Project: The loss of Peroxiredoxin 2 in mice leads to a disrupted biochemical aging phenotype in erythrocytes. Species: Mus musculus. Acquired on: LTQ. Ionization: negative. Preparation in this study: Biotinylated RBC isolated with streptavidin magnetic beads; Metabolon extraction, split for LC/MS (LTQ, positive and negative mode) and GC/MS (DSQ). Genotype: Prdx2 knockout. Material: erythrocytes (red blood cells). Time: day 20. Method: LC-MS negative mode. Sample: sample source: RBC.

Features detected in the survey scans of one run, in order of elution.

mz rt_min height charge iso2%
372.3 0.05 1.5e3 - -
270.3 0.16 1.4e3 - -
316.6 0.23 1.6e3 - -
295.1 0.25 1.6e3 - -
120.4 0.27 3.1e3 - -
228.3 0.32 2.4e3 - -
222.3 0.34 1.7e3 - -
316.6 0.38 1.4e3 - -
156.4 0.39 2.1e3 - -
328.8 0.39 1.7e3 - -
316.2 0.40 1.7e3 - -
330.3 0.40 1.4e3 - -
295.0 0.41 1.6e3 - -
176.4 0.43 1.5e3 - -
195.0 0.46 4.7e3 - -
194.2 0.50 1.4e3 - -
222.3 0.52 1.3e3 - -
553.0 0.53 1.6e3 - -
442.8 0.53 1.5e3 - -
366.0 0.54 3.0e3 - -
342.8 0.54 2.9e3 - -
366.9 0.54 2.7e3 - -
796.3 0.54 2.3e3 1 -
325.0 0.54 1.7e3 - -
604.7 0.55 6.7e3 1 8
287.0 0.56 2.2e3 - -
369.1 0.56 2.0e3 - -
244.2 0.56 1.6e3 - -
316.6 0.56 1.5e3 - -
870.4 0.56 1.3e3 - -
432.8 0.56 8.0e3 - -
309.0 0.56 3.0e3 - -
352.9 0.57 1.4e4 - -
191.1 0.57 1.4e4 - -
291.0 0.57 9.4e3 1 -
522.0 0.57 9.1e3 - -
556.5 0.57 5.5e3 - -
334.9 0.57 3.5e3 - -
524.9 0.57 3.3e3 1 -
538.3 0.57 3.2e3 - -
376.8 0.57 3.1e3 - -
520.4 0.57 1.4e3 - -
538.5 0.58 3.0e3 - -
359.0 0.58 1.6e3 - -
261.2 0.58 1.5e3 - -
468.5 0.59 3.0e3 - -
460.6 0.59 1.5e4 - -
354.1 0.59 1.2e4 1 -
558.5 0.59 8.9e3 - -
364.2 0.59 8.8e3 - -
338.1 0.59 7.9e3 - -
452.7 0.59 4.8e3 - -
120.3 0.59 3.1e3 - -
301.0 0.59 2.6e3 - -
469.0 0.59 1.8e3 - -
388.8 0.59 1.7e3 - -
345.1 0.59 1.3e3 - -
637.7 0.59 1.3e3 - -
187.0 0.60 1.5e4 - -
269.1 0.60 1.2e4 1 14
366.8 0.60 1.2e4 - -
559.9 0.60 9.0e3 - -
576.6 0.60 7.9e3 - -
454.8 0.60 7.6e3 - -
451.7 0.60 6.2e3 - -
289.1 0.60 6.1e3 - -
549.8 0.60 6.0e3 - -
534.6 0.60 4.8e3 - -
533.7 0.60 4.2e3 - -
756.2 0.60 3.1e3 - -
402.5 0.60 2.8e3 - -
250.2 0.60 2.7e3 - -
275.0 0.60 2.6e3 - -
154.1 0.60 2.0e3 - -
827.1 0.60 1.7e3 1 -
446.9 0.60 1.6e3 - -
717.7 0.60 1.6e3 - -
693.7 0.60 1.5e3 - -
466.0 0.60 1.4e3 - -
424.8 0.61 1.2e4 1 -
117.1 0.61 1.1e4 - -
480.6 0.61 9.9e3 - -
392.7 0.61 9.8e3 - -
259.1 0.61 8.0e3 - -
658.4 0.61 8.0e3 - -
176.6 0.61 6.4e3 - -
588.5 0.61 6.0e3 - -
562.6 0.61 4.7e3 - -
114.4 0.61 4.1e3 - -
260.7 0.61 3.7e3 - -
631.9 0.61 3.6e3 - -
619.8 0.61 3.4e3 - -
660.5 0.61 3.1e3 - -
644.0 0.61 2.9e3 - -
424.1 0.61 2.8e3 - -
210.1 0.61 2.8e3 - -
729.7 0.61 2.5e3 - -
502.6 0.61 2.3e3 - -
349.2 0.61 2.2e3 - -
454.0 0.61 2.1e3 - -
